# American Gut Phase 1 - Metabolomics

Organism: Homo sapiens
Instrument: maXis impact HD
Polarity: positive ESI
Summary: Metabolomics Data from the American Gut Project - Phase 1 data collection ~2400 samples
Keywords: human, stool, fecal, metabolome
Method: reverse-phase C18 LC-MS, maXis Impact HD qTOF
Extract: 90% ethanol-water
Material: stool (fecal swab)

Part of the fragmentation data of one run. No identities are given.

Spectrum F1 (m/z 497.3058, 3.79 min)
Masse 87.0432 Int. 9 / Masse 89.0596 Int. 100 / Masse 90.0618 Int. 9 / Masse 102.0675 Int. 15 / Masse 103.0397 Int. 8 / Masse 111.0718 Int. 10 / Masse 124.0783 Int. 15 / Masse 133.0845 Int. 66 /
Masse 144.0783 Int. 15 / Masse 146.0986 Int. 30 / Masse 155.0990 Int. 12 / Masse 166.0900 Int. 24 / Masse 177.1114 Int. 54 / Masse 178.1175 Int. 10 / Masse 188.1018 Int. 19 / Masse 215.1259 Int. 24 /
Masse 221.1427 Int. 20 / Masse 287.1392 Int. 9 / Masse 416.3568 Int. 40 / Masse 417.3524 Int. 12 / Masse 479.2813 Int. 13 / Masse 497.3098 Int. 19

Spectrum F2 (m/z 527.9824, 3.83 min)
Masse 87.0452 Int. 10 / Masse 89.0592 Int. 94 / Masse 102.0672 Int. 38 / Masse 103.0413 Int. 7 / Masse 124.0815 Int. 18 / Masse 133.0858 Int. 100 / Masse 144.0795 Int. 13 / Masse 146.0939 Int. 11 /
Masse 155.0992 Int. 14 / Masse 164.1011 Int. 8 / Masse 166.0915 Int. 24 / Masse 175.1021 Int. 8 / Masse 177.1123 Int. 40 / Masse 188.1040 Int. 37 / Masse 199.1255 Int. 13 / Masse 210.1204 Int. 13 /
Masse 221.1397 Int. 34 / Masse 243.1534 Int. 10 / Masse 262.1337 Int. 8 / Masse 298.1733 Int. 8 / Masse 309.1877 Int. 10 / Masse 353.2057 Int. 8

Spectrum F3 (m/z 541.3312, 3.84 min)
Masse 80.0546 Int. 8 / Masse 89.0591 Int. 100 / Masse 90.0625 Int. 9 / Masse 124.0805 Int. 33 / Masse 131.0712 Int. 10 / Masse 133.0873 Int. 57 / Masse 144.0778 Int. 20 / Masse 146.0925 Int. 43 /
Masse 155.0967 Int. 15 / Masse 166.0894 Int. 14 / Masse 177.1111 Int. 53 / Masse 188.1040 Int. 16 / Masse 199.1261 Int. 9 / Masse 215.1285 Int. 34 / Masse 221.1358 Int. 22 / Masse 232.1249 Int. 9 /
Masse 243.1490 Int. 9 / Masse 265.1618 Int. 15 / Masse 287.1760 Int. 9 / Masse 523.3005 Int. 12 / Masse 535.3084 Int. 9 / Masse 538.3193 Int. 9

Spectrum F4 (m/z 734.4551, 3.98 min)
Masse 88.0455 Int. 7 / Masse 89.0591 Int. 22 / Masse 111.0743 Int. 8 / Masse 132.9721 Int. 6 / Masse 133.0852 Int. 13 / Masse 137.0977 Int. 7 / Masse 146.0955 Int. 6 / Masse 155.0990 Int. 6 /
Masse 158.0863 Int. 6 / Masse 215.1262 Int. 100 / Masse 259.1573 Int. 16 / Masse 299.1573 Int. 11 / Masse 303.1768 Int. 14 / Masse 347.1965 Int. 11 / Masse 391.1119 Int. 9 / Masse 596.2506 Int. 7 /
Masse 597.0082 Int. 7 / Masse 669.7182 Int. 6 / Masse 699.4193 Int. 8 / Masse 717.4427 Int. 8 / Masse 718.4563 Int. 9 / Masse 734.4586 Int. 91

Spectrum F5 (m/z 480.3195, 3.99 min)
Masse 89.0601 Int. 4 / Masse 90.0637 Int. 7 / Masse 133.0878 Int. 7 / Masse 143.1044 Int. 5 / Masse 199.1271 Int. 6 / Masse 380.3299 Int. 28 / Masse 381.3385 Int. 9 / Masse 382.3484 Int. 100 /
Masse 383.3503 Int. 29 / Masse 384.3557 Int. 10 / Masse 398.3412 Int. 9 / Masse 399.3468 Int. 5 / Masse 478.2421 Int. 5 / Masse 478.2971 Int. 21 / Masse 480.3156 Int. 28

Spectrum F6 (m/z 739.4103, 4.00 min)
Masse 166.0898 Int. 2 / Masse 216.1346 Int. 4 / Masse 231.0958 Int. 2 / Masse 265.1635 Int. 3 / Masse 303.1736 Int. 2 / Masse 328.1253 Int. 3 / Masse 381.1602 Int. 2 / Masse 411.2695 Int. 3 /
Masse 432.2058 Int. 2 / Masse 434.9812 Int. 2 / Masse 464.7209 Int. 3 / Masse 498.2146 Int. 2 / Masse 504.1070 Int. 3 / Masse 632.0302 Int. 2 / Masse 692.9542 Int. 2 / Masse 712.0939 Int. 2 /
Masse 714.0038 Int. 2 / Masse 735.4608 Int. 3 / Masse 736.4114 Int. 2 / Masse 737.1305 Int. 2 / Masse 737.4419 Int. 4 / Masse 739.4107 Int. 100

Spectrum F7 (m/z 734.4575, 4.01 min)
Masse 132.1038 Int. 17 / Masse 133.0864 Int. 56 / Masse 159.1107 Int. 18 / Masse 199.1526 Int. 18 / Masse 205.1085 Int. 18 / Masse 215.1257 Int. 100 / Masse 249.1329 Int. 18 / Masse 251.1007 Int. 24 /
Masse 259.1542 Int. 37 / Masse 277.2022 Int. 19 / Masse 330.2671 Int. 16 / Masse 398.4431 Int. 22 / Masse 433.2195 Int. 16 / Masse 480.0513 Int. 17 / Masse 503.3262 Int. 23 / Masse 535.2823 Int. 20 /
Masse 558.2198 Int. 24 / Masse 651.7729 Int. 20 / Masse 700.4359 Int. 19 / Masse 717.3539 Int. 17 / Masse 717.4257 Int. 19 / Masse 734.4504 Int. 90

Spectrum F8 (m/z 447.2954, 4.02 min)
Masse 128.0695 Int. 4 / Masse 271.2069 Int. 7 / Masse 428.3153 Int. 100 / Masse 429.3210 Int. 32 / Masse 430.3332 Int. 14 / Masse 447.2934 Int. 87

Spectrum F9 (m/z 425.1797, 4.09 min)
Masse 99.0797 Int. 9 / Masse 130.9971 Int. 9 / Masse 137.0640 Int. 9 / Masse 153.0827 Int. 10 / Masse 161.1340 Int. 9 / Masse 163.1103 Int. 15 / Masse 165.1264 Int. 9 / Masse 175.1337 Int. 10 /
Masse 177.1066 Int. 14 / Masse 182.0863 Int. 10 / Masse 199.0868 Int. 12 / Masse 251.1288 Int. 10 / Masse 259.1730 Int. 11 / Masse 305.1331 Int. 31 / Masse 334.1325 Int. 10 / Masse 337.2196 Int. 11 /
Masse 341.3745 Int. 11 / Masse 365.1664 Int. 22 / Masse 366.2455 Int. 12 / Masse 367.1560 Int. 12 / Masse 423.2589 Int. 9 / Masse 425.1843 Int. 100

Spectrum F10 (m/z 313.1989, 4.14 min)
Masse 81.0697 Int. 6 / Masse 94.0765 Int. 6 / Masse 95.0866 Int. 5 / Masse 115.9626 Int. 5 / Masse 123.1184 Int. 6 / Masse 133.1016 Int. 7 / Masse 149.1353 Int. 6 / Masse 160.9906 Int. 7 /
Masse 161.0955 Int. 7 / Masse 169.1091 Int. 9 / Masse 172.0970 Int. 8 / Masse 173.0980 Int. 6 / Masse 177.1266 Int. 6 / Masse 242.1251 Int. 8 / Masse 267.1500 Int. 7 / Masse 267.8936 Int. 6 /
Masse 277.2205 Int. 10 / Masse 288.0553 Int. 9 / Masse 294.1705 Int. 6 / Masse 295.2285 Int. 8 / Masse 311.1968 Int. 13 / Masse 313.2001 Int. 100

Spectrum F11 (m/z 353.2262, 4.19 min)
Masse 93.0726 Int. 75 / Masse 124.0850 Int. 58 / Masse 133.1060 Int. 53 / Masse 159.1212 Int. 56 / Masse 171.0127 Int. 62 / Masse 175.1093 Int. 51 / Masse 180.1209 Int. 58 / Masse 196.1247 Int. 69 /
Masse 207.1451 Int. 47 / Masse 211.1321 Int. 100 / Masse 212.9132 Int. 51 / Masse 214.1463 Int. 64 / Masse 233.1214 Int. 45 / Masse 247.9285 Int. 56 / Masse 293.1024 Int. 53 / Masse 300.1975 Int. 49 /
Masse 310.2073 Int. 45 / Masse 313.1818 Int. 45 / Masse 318.2198 Int. 78 / Masse 331.1342 Int. 76 / Masse 333.1502 Int. 69 / Masse 337.4083 Int. 51

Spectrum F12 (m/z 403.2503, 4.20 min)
Masse 145.1003 Int. 11 / Masse 146.1093 Int. 10 / Masse 157.1045 Int. 10 / Masse 171.1112 Int. 10 / Masse 185.0988 Int. 11 / Masse 209.1319 Int. 12 / Masse 211.1452 Int. 14 / Masse 221.1407 Int. 17 /
Masse 241.1241 Int. 10 / Masse 257.1526 Int. 13 / Masse 311.2014 Int. 10 / Masse 321.2241 Int. 23 / Masse 322.2297 Int. 10 / Masse 323.2375 Int. 9 / Masse 339.2351 Int. 59 / Masse 340.2294 Int. 17 /
Masse 349.2142 Int. 41 / Masse 367.2242 Int. 70 / Masse 368.2297 Int. 18 / Masse 385.2384 Int. 100 / Masse 386.2418 Int. 28 / Masse 387.2579 Int. 13

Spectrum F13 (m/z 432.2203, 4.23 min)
Masse 133.0999 Int. 7 / Masse 135.0888 Int. 6 / Masse 145.0987 Int. 8 / Masse 169.1232 Int. 6 / Masse 175.1123 Int. 33 / Masse 193.1221 Int. 20 / Masse 235.1332 Int. 100 / Masse 236.1360 Int. 35 /
Masse 253.1024 Int. 6 / Masse 271.0852 Int. 7 / Masse 289.1548 Int. 8 / Masse 295.1561 Int. 53 / Masse 302.1395 Int. 6 / Masse 355.1716 Int. 12 / Masse 380.8896 Int. 6 / Masse 389.1155 Int. 8 /
Masse 406.2170 Int. 7 / Masse 412.3261 Int. 6 / Masse 414.3383 Int. 25 / Masse 415.2394 Int. 7 / Masse 415.3336 Int. 15 / Masse 430.2582 Int. 7

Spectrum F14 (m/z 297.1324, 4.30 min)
Masse 82.0354 Int. 3 / Masse 92.9281 Int. 3 / Masse 95.0849 Int. 3 / Masse 105.0606 Int. 4 / Masse 107.0863 Int. 4 / Masse 141.0922 Int. 4 / Masse 180.1334 Int. 3 / Masse 188.9508 Int. 3 /
Masse 194.1256 Int. 3 / Masse 211.0093 Int. 3 / Masse 215.1244 Int. 5 / Masse 218.1287 Int. 3 / Masse 227.1022 Int. 3 / Masse 232.9286 Int. 3 / Masse 235.1274 Int. 5 / Masse 237.1180 Int. 6 /
Masse 260.8969 Int. 3 / Masse 279.2286 Int. 5 / Masse 289.0229 Int. 4 / Masse 295.1523 Int. 32 / Masse 295.2036 Int. 3 / Masse 297.1304 Int. 100

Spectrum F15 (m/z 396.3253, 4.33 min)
Masse 85.1008 Int. 2 / Masse 121.0974 Int. 3 / Masse 135.1198 Int. 2 / Masse 143.0870 Int. 2 / Masse 145.1013 Int. 2 / Masse 149.0932 Int. 2 / Masse 151.1024 Int. 2 / Masse 163.1230 Int. 2 /
Masse 166.1654 Int. 2 / Masse 237.1533 Int. 2 / Masse 247.1966 Int. 3 / Masse 247.9303 Int. 2 / Masse 280.2148 Int. 2 / Masse 294.0302 Int. 2 / Masse 330.2568 Int. 2 / Masse 332.1913 Int. 2 /
Masse 341.0653 Int. 2 / Masse 377.2689 Int. 4 / Masse 380.2923 Int. 2 / Masse 381.2829 Int. 2 / Masse 394.3127 Int. 4 / Masse 396.3255 Int. 100

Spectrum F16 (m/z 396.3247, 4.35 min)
Masse 87.0771 Int. 2 / Masse 128.0599 Int. 2 / Masse 146.1025 Int. 2 / Masse 175.0757 Int. 3 / Masse 188.0912 Int. 2 / Masse 200.1275 Int. 2 / Masse 207.1231 Int. 2 / Masse 213.1539 Int. 2 /
Masse 229.9187 Int. 3 / Masse 233.0663 Int. 2 / Masse 248.8289 Int. 2 / Masse 256.1804 Int. 2 / Masse 330.2519 Int. 4 / Masse 335.6537 Int. 2 / Masse 364.9980 Int. 2 / Masse 377.2795 Int. 7 /
Masse 380.3419 Int. 2 / Masse 382.3125 Int. 3 / Masse 387.1556 Int. 2 / Masse 394.3056 Int. 4 / Masse 394.7364 Int. 2 / Masse 396.3253 Int. 100

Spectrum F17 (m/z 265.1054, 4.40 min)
Masse 95.0840 Int. 5 / Masse 98.9786 Int. 4 / Masse 123.1143 Int. 5 / Masse 162.0515 Int. 3 / Masse 194.1083 Int. 5 / Masse 195.9771 Int. 6 / Masse 210.9901 Int. 3 / Masse 224.1020 Int. 4 /
Masse 232.1261 Int. 12 / Masse 240.8842 Int. 3 / Masse 254.1343 Int. 5 / Masse 257.0488 Int. 4 / Masse 265.1031 Int. 100

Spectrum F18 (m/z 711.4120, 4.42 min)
Masse 123.1201 Int. 6 / Masse 133.0852 Int. 6 / Masse 169.1050 Int. 6 / Masse 170.0897 Int. 6 / Masse 175.1018 Int. 7 / Masse 178.1124 Int. 6 / Masse 229.1140 Int. 6 / Masse 239.0512 Int. 6 /
Masse 295.0167 Int. 6 / Masse 301.2181 Int. 6 / Masse 367.1751 Int. 10 / Masse 379.3040 Int. 7 / Masse 397.0054 Int. 7 / Masse 430.1618 Int. 6 / Masse 531.2473 Int. 12 / Masse 570.2488 Int. 7 /
Masse 625.7529 Int. 8 / Masse 661.4664 Int. 6 / Masse 707.8265 Int. 7 / Masse 709.3109 Int. 8 / Masse 709.3892 Int. 6 / Masse 711.4084 Int. 100

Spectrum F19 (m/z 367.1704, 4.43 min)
Masse 98.0945 Int. 5 / Masse 109.1021 Int. 11 / Masse 116.0705 Int. 8 / Masse 133.1038 Int. 6 / Masse 143.1122 Int. 10 / Masse 161.1317 Int. 5 / Masse 209.1292 Int. 5 / Masse 225.1568 Int. 6 /
Masse 229.9215 Int. 5 / Masse 280.0282 Int. 5 / Masse 283.9887 Int. 5 / Masse 295.1816 Int. 6 / Masse 303.1897 Int. 6 / Masse 303.9971 Int. 6 / Masse 306.8945 Int. 5 / Masse 307.1524 Int. 10 /
Masse 308.1734 Int. 11 / Masse 325.1575 Int. 6 / Masse 333.2381 Int. 5 / Masse 345.9576 Int. 6 / Masse 365.1908 Int. 7 / Masse 367.1744 Int. 100

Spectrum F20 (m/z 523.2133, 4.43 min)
Masse 89.0612 Int. 11 / Masse 99.9905 Int. 12 / Masse 126.0996 Int. 11 / Masse 131.0815 Int. 12 / Masse 133.1040 Int. 15 / Masse 135.1239 Int. 11 / Masse 147.1147 Int. 15 / Masse 203.1290 Int. 9 /
Masse 225.1468 Int. 16 / Masse 237.1854 Int. 9 / Masse 241.0849 Int. 9 / Masse 256.1371 Int. 10 / Masse 263.0794 Int. 11 / Masse 403.1722 Int. 20 / Masse 448.3049 Int. 10 / Masse 461.2229 Int. 10 /
Masse 463.1920 Int. 15 / Masse 485.1649 Int. 14 / Masse 493.6607 Int. 10 / Masse 520.3531 Int. 11 / Masse 521.3673 Int. 13 / Masse 523.2176 Int. 100

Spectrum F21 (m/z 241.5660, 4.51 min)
Masse 85.0995 Int. 8 / Masse 101.0049 Int. 31 / Masse 114.0350 Int. 11 / Masse 119.0149 Int. 11 / Masse 120.0459 Int. 40 / Masse 127.0425 Int. 17 / Masse 128.0520 Int. 9 / Masse 130.0319 Int. 13 /
Masse 140.0470 Int. 12 / Masse 142.0286 Int. 16 / Masse 142.0682 Int. 100 / Masse 148.0602 Int. 8 / Masse 156.0394 Int. 10 / Masse 163.0191 Int. 14 / Masse 178.0313 Int. 16 / Masse 188.0739 Int. 26 /
Masse 190.0307 Int. 51 / Masse 191.0318 Int. 20 / Masse 192.0356 Int. 10 / Masse 195.1264 Int. 11 / Masse 220.0874 Int. 11 / Masse 221.0760 Int. 10

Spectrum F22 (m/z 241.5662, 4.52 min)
Masse 82.0624 Int. 8 / Masse 101.0048 Int. 25 / Masse 111.0430 Int. 10 / Masse 127.0476 Int. 21 / Masse 137.0067 Int. 10 / Masse 142.0348 Int. 9 / Masse 142.0686 Int. 43 / Masse 161.0703 Int. 7 /
Masse 166.0509 Int. 11 / Masse 178.0319 Int. 24 / Masse 179.0385 Int. 22 / Masse 181.1697 Int. 11 / Masse 185.0757 Int. 8 / Masse 186.2235 Int. 13 / Masse 188.0735 Int. 31 / Masse 189.9639 Int. 9 /
Masse 190.0325 Int. 100 / Masse 192.0476 Int. 12 / Masse 195.1445 Int. 10 / Masse 200.1739 Int. 8 / Masse 211.0898 Int. 9 / Masse 222.1576 Int. 7

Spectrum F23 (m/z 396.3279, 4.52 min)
Masse 81.0681 Int. 2 / Masse 113.0609 Int. 1 / Masse 119.0863 Int. 2 / Masse 157.1059 Int. 2 / Masse 159.9884 Int. 2 / Masse 164.1366 Int. 3 / Masse 166.1508 Int. 2 / Masse 175.1120 Int. 2 /
Masse 175.1392 Int. 2 / Masse 199.1486 Int. 2 / Masse 245.1905 Int. 2 / Masse 331.2202 Int. 1 / Masse 335.1537 Int. 2 / Masse 337.1577 Int. 2 / Masse 345.0777 Int. 2 / Masse 345.1015 Int. 2 /
Masse 359.7556 Int. 1 / Masse 377.2812 Int. 9 / Masse 378.2791 Int. 5 / Masse 379.2667 Int. 1 / Masse 382.3096 Int. 2 / Masse 396.3274 Int. 100

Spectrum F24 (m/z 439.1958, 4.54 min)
Masse 91.0524 Int. 3 / Masse 121.0657 Int. 4 / Masse 133.0808 Int. 4 / Masse 135.0847 Int. 7 / Masse 135.1194 Int. 5 / Masse 136.1216 Int. 4 / Masse 159.1217 Int. 4 / Masse 173.1428 Int. 4 /
Masse 177.1290 Int. 13 / Masse 178.1328 Int. 5 / Masse 195.0986 Int. 4 / Masse 225.1828 Int. 5 / Masse 269.1829 Int. 3 / Masse 319.1530 Int. 10 / Masse 343.1951 Int. 4 / Masse 343.2428 Int. 4 /
Masse 353.0888 Int. 4 / Masse 379.1736 Int. 13 / Masse 380.1771 Int. 6 / Masse 415.1428 Int. 4 / Masse 437.2681 Int. 5 / Masse 439.1938 Int. 100

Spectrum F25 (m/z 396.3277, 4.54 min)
Masse 125.0337 Int. 2 / Masse 135.1159 Int. 2 / Masse 142.0673 Int. 2 / Masse 143.0918 Int. 2 / Masse 147.0803 Int. 2 / Masse 147.1166 Int. 2 / Masse 154.1264 Int. 2 / Masse 155.0840 Int. 2 /
Masse 157.1038 Int. 4 / Masse 157.1235 Int. 2 / Masse 164.1254 Int. 2 / Masse 183.1216 Int. 3 / Masse 227.1844 Int. 2 / Masse 283.1467 Int. 2 / Masse 359.2674 Int. 4 / Masse 377.2252 Int. 2 /
Masse 377.2821 Int. 8 / Masse 378.2956 Int. 2 / Masse 382.3053 Int. 2 / Masse 393.9456 Int. 2 / Masse 394.1825 Int. 2 / Masse 396.3250 Int. 100

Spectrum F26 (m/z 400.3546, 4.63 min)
Masse 398.3419 Int. 100 / Masse 400.3585 Int. 43

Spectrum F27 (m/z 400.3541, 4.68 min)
Masse 398.3427 Int. 100 / Masse 400.3565 Int. 73

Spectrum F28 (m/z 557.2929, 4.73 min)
Masse 87.0226 Int. 5 / Masse 93.0633 Int. 5 / Masse 95.0865 Int. 11 / Masse 115.0770 Int. 7 / Masse 119.0919 Int. 6 / Masse 123.0451 Int. 6 / Masse 131.0699 Int. 13 / Masse 135.1175 Int. 6 /
Masse 187.0900 Int. 5 / Masse 261.1586 Int. 7 / Masse 331.1809 Int. 10 / Masse 339.7901 Int. 5 / Masse 361.1662 Int. 5 / Masse 375.1808 Int. 5 / Masse 412.2047 Int. 6 / Masse 418.2472 Int. 5 /
Masse 436.2194 Int. 8 / Masse 468.0654 Int. 8 / Masse 471.2111 Int. 5 / Masse 473.2544 Int. 6 / Masse 555.2837 Int. 6 / Masse 557.2915 Int. 100

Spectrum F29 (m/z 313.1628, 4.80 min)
Masse 83.0477 Int. 9 / Masse 86.0588 Int. 12 / Masse 109.0991 Int. 11 / Masse 117.0705 Int. 8 / Masse 134.1065 Int. 14 / Masse 139.1154 Int. 9 / Masse 145.0994 Int. 9 / Masse 147.1196 Int. 10 /
Masse 152.1192 Int. 12 / Masse 153.9567 Int. 11 / Masse 167.0975 Int. 9 / Masse 169.1201 Int. 8 / Masse 177.0413 Int. 12 / Masse 187.1137 Int. 9 / Masse 239.1656 Int. 10 / Masse 249.0442 Int. 12 /
Masse 278.2191 Int. 10 / Masse 283.1684 Int. 7 / Masse 295.2307 Int. 10 / Masse 297.1385 Int. 13 / Masse 311.1835 Int. 8 / Masse 313.1622 Int. 100

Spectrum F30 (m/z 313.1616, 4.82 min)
Masse 95.0477 Int. 6 / Masse 113.0920 Int. 13 / Masse 126.0526 Int. 6 / Masse 133.0844 Int. 5 / Masse 134.1099 Int. 8 / Masse 143.0369 Int. 8 / Masse 156.1326 Int. 6 / Masse 165.1151 Int. 7 /
Masse 237.1292 Int. 10 / Masse 245.0853 Int. 8 / Masse 253.2294 Int. 5 / Masse 261.2076 Int. 7 / Masse 266.2163 Int. 6 / Masse 271.1914 Int. 6 / Masse 275.2020 Int. 7 / Masse 279.2248 Int. 5 /
Masse 283.0919 Int. 8 / Masse 287.0939 Int. 8 / Masse 304.1714 Int. 7 / Masse 311.1847 Int. 11 / Masse 311.2468 Int. 11 / Masse 313.1626 Int. 100

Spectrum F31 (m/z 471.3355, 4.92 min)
Masse 133.0870 Int. 4 / Masse 171.1381 Int. 100 / Masse 172.1419 Int. 9 / Masse 453.3057 Int. 18 / Masse 454.3099 Int. 5 / Masse 471.3370 Int. 6

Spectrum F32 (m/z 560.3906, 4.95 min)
Masse 89.0589 Int. 5 / Masse 133.0855 Int. 5 / Masse 171.1382 Int. 100 / Masse 172.1421 Int. 10 / Masse 541.3591 Int. 19 / Masse 542.3620 Int. 6 / Masse 558.3851 Int. 36

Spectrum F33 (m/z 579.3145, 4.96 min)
Masse 89.0576 Int. 2 / Masse 101.0965 Int. 2 / Masse 113.9643 Int. 2 / Masse 118.0899 Int. 2 / Masse 133.0674 Int. 2 / Masse 151.0705 Int. 2 / Masse 171.1390 Int. 3 / Masse 252.9346 Int. 2 /
Masse 268.1413 Int. 3 / Masse 291.2116 Int. 2 / Masse 300.1722 Int. 2 / Masse 303.2203 Int. 2 / Masse 400.2104 Int. 2 / Masse 402.2921 Int. 2 / Masse 418.2505 Int. 2 / Masse 482.7676 Int. 3 /
Masse 484.2390 Int. 2 / Masse 489.9948 Int. 2 / Masse 505.7190 Int. 2 / Masse 576.3168 Int. 3 / Masse 577.3173 Int. 29 / Masse 579.3152 Int. 100

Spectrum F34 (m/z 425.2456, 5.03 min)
Masse 102.0682 Int. 5 / Masse 127.1133 Int. 4 / Masse 133.0523 Int. 4 / Masse 133.0833 Int. 6 / Masse 171.1374 Int. 87 / Masse 172.1430 Int. 13 / Masse 349.3190 Int. 4 / Masse 373.2625 Int. 4 /
Masse 423.1967 Int. 15 / Masse 425.2461 Int. 100

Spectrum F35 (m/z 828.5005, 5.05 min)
Masse 105.0716 Int. 3 / Masse 145.1036 Int. 3 / Masse 147.1174 Int. 3 / Masse 171.1370 Int. 4 / Masse 172.1419 Int. 5 / Masse 173.0822 Int. 4 / Masse 237.1390 Int. 3 / Masse 383.2222 Int. 5 /
Masse 387.0252 Int. 3 / Masse 388.7074 Int. 3 / Masse 394.2000 Int. 4 / Masse 437.1882 Int. 3 / Masse 506.4429 Int. 4 / Masse 657.7669 Int. 3 / Masse 683.3853 Int. 5 / Masse 736.6962 Int. 3 /
Masse 807.4888 Int. 5 / Masse 824.5534 Int. 4 / Masse 825.5563 Int. 4 / Masse 826.1728 Int. 4 / Masse 826.5792 Int. 3 / Masse 828.5038 Int. 100

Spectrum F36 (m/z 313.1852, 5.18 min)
Masse 79.0550 Int. 13 / Masse 85.0617 Int. 16 / Masse 89.0246 Int. 8 / Masse 92.0617 Int. 9 / Masse 105.0680 Int. 9 / Masse 125.0083 Int. 8 / Masse 135.1184 Int. 17 / Masse 140.9999 Int. 11 /
Masse 159.0192 Int. 8 / Masse 175.1451 Int. 15 / Masse 177.0231 Int. 9 / Masse 195.0511 Int. 9 / Masse 231.0646 Int. 9 / Masse 242.8705 Int. 11 / Masse 253.1754 Int. 10 / Masse 278.1004 Int. 7 /
Masse 279.2060 Int. 9 / Masse 279.2350 Int. 14 / Masse 291.1680 Int. 8 / Masse 295.1826 Int. 13 / Masse 295.2260 Int. 7 / Masse 313.1839 Int. 100

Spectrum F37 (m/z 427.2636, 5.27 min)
Masse 93.0723 Int. 5 / Masse 95.0833 Int. 5 / Masse 199.1589 Int. 5 / Masse 216.0619 Int. 12 / Masse 247.1711 Int. 5 / Masse 254.2421 Int. 5 / Masse 255.2533 Int. 5 / Masse 285.2433 Int. 100 /
Masse 286.2432 Int. 16 / Masse 365.2032 Int. 10 / Masse 408.2509 Int. 13 / Masse 409.2508 Int. 6 / Masse 425.2586 Int. 5

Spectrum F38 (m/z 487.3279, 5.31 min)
Masse 117.0733 Int. 7 / Masse 119.0839 Int. 8 / Masse 133.0993 Int. 8 / Masse 135.1177 Int. 12 / Masse 149.0943 Int. 7 / Masse 187.1514 Int. 6 / Masse 209.1900 Int. 7 / Masse 219.1176 Int. 8 /
Masse 227.2057 Int. 11 / Masse 233.1894 Int. 7 / Masse 247.1679 Int. 9 / Masse 248.1755 Int. 7 / Masse 307.1759 Int. 6 / Masse 353.2309 Int. 9 / Masse 413.2433 Int. 8 / Masse 419.1745 Int. 14 /
Masse 426.1454 Int. 8 / Masse 437.1902 Int. 9 / Masse 444.1515 Int. 9 / Masse 484.2618 Int. 8 / Masse 485.3041 Int. 11 / Masse 487.3231 Int. 100

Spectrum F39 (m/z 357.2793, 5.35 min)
Masse 81.0724 Int. 16 / Masse 95.0863 Int. 16 / Masse 133.1011 Int. 19 / Masse 145.1023 Int. 16 / Masse 159.1118 Int. 20 / Masse 175.1476 Int. 22 / Masse 185.1364 Int. 14 / Masse 195.1368 Int. 24 /
Masse 203.1472 Int. 15 / Masse 203.1757 Int. 12 / Masse 215.1798 Int. 19 / Masse 229.1639 Int. 17 / Masse 235.1270 Int. 14 / Masse 243.2144 Int. 13 / Masse 245.1563 Int. 13 / Masse 253.1876 Int. 13 /
Masse 313.1652 Int. 14 / Masse 314.1822 Int. 35 / Masse 316.1763 Int. 13 / Masse 332.2045 Int. 14 / Masse 339.2695 Int. 34 / Masse 357.2764 Int. 100

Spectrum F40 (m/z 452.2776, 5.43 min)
Masse 81.0681 Int. 7 / Masse 95.0870 Int. 5 / Masse 121.1057 Int. 4 / Masse 123.0807 Int. 4 / Masse 155.0115 Int. 10 / Masse 167.0894 Int. 4 / Masse 216.0650 Int. 10 / Masse 280.2682 Int. 19 /
Masse 295.2394 Int. 5 / Masse 311.2560 Int. 100 / Masse 312.2638 Int. 14 / Masse 331.2548 Int. 4 / Masse 361.1786 Int. 4 / Masse 391.2256 Int. 8 / Masse 405.1639 Int. 7 / Masse 419.3141 Int. 4 /
Masse 434.2639 Int. 12 / Masse 435.3026 Int. 5 / Masse 445.1681 Int. 7 / Masse 450.2907 Int. 5 / Masse 450.3269 Int. 9 / Masse 452.2844 Int. 58

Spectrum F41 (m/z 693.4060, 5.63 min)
Masse 147.0446 Int. 1 / Masse 147.1171 Int. 1 / Masse 199.0971 Int. 1 / Masse 199.1721 Int. 2 / Masse 200.1703 Int. 1 / Masse 319.1345 Int. 1 / Masse 326.3170 Int. 1 / Masse 349.1768 Int. 3 /
Masse 363.1763 Int. 1 / Masse 371.1598 Int. 4 / Masse 482.1847 Int. 1 / Masse 495.2383 Int. 1 / Masse 495.2946 Int. 1 / Masse 570.3228 Int. 1 / Masse 635.4000 Int. 5 / Masse 636.4053 Int. 2 /
Masse 689.4500 Int. 2 / Masse 690.8938 Int. 1 / Masse 691.3486 Int. 2 / Masse 691.3897 Int. 2 / Masse 691.4623 Int. 2 / Masse 693.4028 Int. 100

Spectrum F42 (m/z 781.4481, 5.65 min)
Masse 124.0816 Int. 9 / Masse 161.1312 Int. 9 / Masse 199.1735 Int. 13 / Masse 229.1680 Int. 6 / Masse 287.1855 Int. 9 / Masse 323.2733 Int. 6 / Masse 349.2919 Int. 6 / Masse 360.2329 Int. 6 /
Masse 453.2372 Int. 6 / Masse 453.2984 Int. 6 / Masse 632.3481 Int. 8 / Masse 723.4436 Int. 11 / Masse 741.0522 Int. 9 / Masse 777.4131 Int. 7 / Masse 777.4667 Int. 9 / Masse 777.4995 Int. 10 /
Masse 778.3940 Int. 8 / Masse 778.4863 Int. 12 / Masse 778.9335 Int. 10 / Masse 779.3815 Int. 10 / Masse 779.5158 Int. 49 / Masse 781.4547 Int. 100

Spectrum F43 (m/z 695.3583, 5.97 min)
Masse 89.0619 Int. 8 / Masse 119.0833 Int. 9 / Masse 133.0854 Int. 9 / Masse 145.1001 Int. 7 / Masse 161.1343 Int. 6 / Masse 177.1126 Int. 11 / Masse 395.2558 Int. 7 / Masse 397.2319 Int. 8 /
Masse 455.2773 Int. 10 / Masse 515.3028 Int. 7 / Masse 575.3126 Int. 11 / Masse 577.2918 Int. 10 / Masse 615.3351 Int. 8 / Masse 633.3293 Int. 7 / Masse 635.3427 Int. 22 / Masse 636.3456 Int. 10 /
Masse 637.3177 Int. 23 / Masse 638.3282 Int. 7 / Masse 692.4594 Int. 8 / Masse 693.3484 Int. 9 / Masse 693.4572 Int. 15 / Masse 695.3600 Int. 100

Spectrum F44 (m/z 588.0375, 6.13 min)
Masse 80.0541 Int. 12 / Masse 85.1005 Int. 21 / Masse 87.0434 Int. 17 / Masse 89.0594 Int. 100 / Masse 102.0677 Int. 15 / Masse 121.0639 Int. 20 / Masse 124.0816 Int. 23 / Masse 127.1489 Int. 17 /
Masse 131.0718 Int. 13 / Masse 133.0855 Int. 98 / Masse 146.0943 Int. 16 / Masse 155.1001 Int. 23 / Masse 165.0899 Int. 15 / Masse 166.0909 Int. 11 / Masse 177.1121 Int. 75 / Masse 199.1270 Int. 27 /
Masse 209.1155 Int. 12 / Masse 221.1404 Int. 44 / Masse 243.1523 Int. 16 / Masse 247.2063 Int. 15 / Masse 265.1641 Int. 12 / Masse 291.2312 Int. 17

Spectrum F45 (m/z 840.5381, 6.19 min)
Masse 89.0589 Int. 1 / Masse 133.0858 Int. 1 / Masse 227.2003 Int. 3 / Masse 228.2039 Int. 2 / Masse 639.3560 Int. 2 / Masse 836.5838 Int. 1 / Masse 837.5035 Int. 6 / Masse 838.0070 Int. 5 /
Masse 838.5051 Int. 2 / Masse 840.5386 Int. 100

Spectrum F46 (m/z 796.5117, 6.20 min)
Masse 89.0591 Int. 2 / Masse 133.0859 Int. 2 / Masse 227.2012 Int. 2 / Masse 228.2049 Int. 2 / Masse 595.3300 Int. 3 / Masse 792.5568 Int. 2 / Masse 793.4787 Int. 5 / Masse 793.9778 Int. 3 /
Masse 794.4860 Int. 2 / Masse 796.5118 Int. 100

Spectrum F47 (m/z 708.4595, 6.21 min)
Masse 89.0597 Int. 2 / Masse 133.0857 Int. 2 / Masse 177.1119 Int. 2 / Masse 221.1386 Int. 2 / Masse 507.2780 Int. 2 / Masse 705.4227 Int. 3 / Masse 705.9244 Int. 3 / Masse 706.4258 Int. 2 /
Masse 708.4589 Int. 100

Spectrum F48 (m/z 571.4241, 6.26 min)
Masse 89.0599 Int. 5 / Masse 133.0858 Int. 5 / Masse 227.2010 Int. 100 / Masse 228.2041 Int. 16 / Masse 553.3951 Int. 13 / Masse 571.4254 Int. 8

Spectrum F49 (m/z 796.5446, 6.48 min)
Masse 337.2547 Int. 5 / Masse 355.2635 Int. 100 / Masse 356.2660 Int. 29 / Masse 369.2443 Int. 14 / Masse 387.2561 Int. 9 / Masse 405.2637 Int. 7 / Masse 759.5211 Int. 27 / Masse 760.5208 Int. 10 /
Masse 761.5266 Int. 5 / Masse 777.5319 Int. 14 / Masse 778.5336 Int. 7

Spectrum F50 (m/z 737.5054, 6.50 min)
Masse 89.0595 Int. 3 / Masse 177.1162 Int. 5 / Masse 221.1392 Int. 3 / Masse 227.1993 Int. 4 / Masse 247.2049 Int. 2 / Masse 303.2302 Int. 3 / Masse 304.2351 Int. 2 / Masse 497.2892 Int. 2 /
Masse 498.2784 Int. 2 / Masse 499.3015 Int. 2 / Masse 557.3025 Int. 4 / Masse 617.3351 Int. 4 / Masse 677.3545 Int. 8 / Masse 679.3566 Int. 2 / Masse 733.5706 Int. 3 / Masse 734.4435 Int. 7 /
Masse 734.5591 Int. 2 / Masse 734.7653 Int. 3 / Masse 734.9553 Int. 3 / Masse 735.3976 Int. 8 / Masse 735.4522 Int. 7 / Masse 737.5009 Int. 100

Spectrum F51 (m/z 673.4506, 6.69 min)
Masse 87.0340 Int. 2 / Masse 89.0577 Int. 4 / Masse 111.1181 Int. 2 / Masse 117.0903 Int. 2 / Masse 133.0863 Int. 4 / Masse 177.1082 Int. 2 / Masse 184.0726 Int. 3 / Masse 221.1382 Int. 2 /
Masse 242.2914 Int. 2 / Masse 254.1428 Int. 2 / Masse 325.2701 Int. 3 / Masse 331.1683 Int. 2 / Masse 357.2783 Int. 2 / Masse 375.1985 Int. 3 / Masse 439.2803 Int. 2 / Masse 670.3755 Int. 2 /
Masse 670.4225 Int. 2 / Masse 670.4871 Int. 2 / Masse 670.9086 Int. 2 / Masse 671.3740 Int. 3 / Masse 671.4227 Int. 4 / Masse 673.4497 Int. 100

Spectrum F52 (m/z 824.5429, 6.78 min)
Masse 255.2326 Int. 3 / Masse 256.2352 Int. 2 / Masse 595.3256 Int. 3 / Masse 820.5915 Int. 2 / Masse 824.5428 Int. 100

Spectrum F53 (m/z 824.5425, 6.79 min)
Masse 255.2327 Int. 2 / Masse 256.2368 Int. 2 / Masse 595.3258 Int. 2 / Masse 820.5939 Int. 2 / Masse 821.5879 Int. 1 / Masse 824.5445 Int. 100

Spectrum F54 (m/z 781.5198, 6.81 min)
Masse 779.5137 Int. 100 / Masse 781.5207 Int. 11

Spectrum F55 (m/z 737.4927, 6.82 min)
Masse 735.4869 Int. 100 / Masse 737.4940 Int. 11

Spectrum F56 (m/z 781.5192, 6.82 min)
Masse 779.5133 Int. 100 / Masse 781.5187 Int. 11

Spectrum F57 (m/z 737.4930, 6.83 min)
Masse 735.4875 Int. 100 / Masse 737.4935 Int. 11

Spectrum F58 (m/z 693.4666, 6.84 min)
Masse 691.4607 Int. 100 / Masse 693.4660 Int. 11

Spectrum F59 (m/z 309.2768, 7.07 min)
Masse 84.0460 Int. 3 / Masse 89.0247 Int. 4 / Masse 95.0865 Int. 3 / Masse 117.0907 Int. 3 / Masse 125.0574 Int. 2 / Masse 137.0907 Int. 3 / Masse 165.1682 Int. 2 / Masse 165.9543 Int. 3 /
Masse 177.1627 Int. 5 / Masse 191.1768 Int. 3 / Masse 195.1453 Int. 3 / Masse 247.0338 Int. 4 / Masse 258.8687 Int. 2 / Masse 268.2625 Int. 2 / Masse 289.2750 Int. 2 / Masse 291.2513 Int. 2 /
Masse 293.2104 Int. 2 / Masse 307.2993 Int. 3 / Masse 309.2790 Int. 100

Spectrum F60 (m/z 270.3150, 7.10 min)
Masse 85.1017 Int. 18 / Masse 97.1017 Int. 8 / Masse 113.0956 Int. 6 / Masse 150.0678 Int. 9 / Masse 151.1487 Int. 7 / Masse 153.1247 Int. 12 / Masse 164.1638 Int. 11 / Masse 205.1930 Int. 5 /
Masse 209.2067 Int. 8 / Masse 270.3174 Int. 100
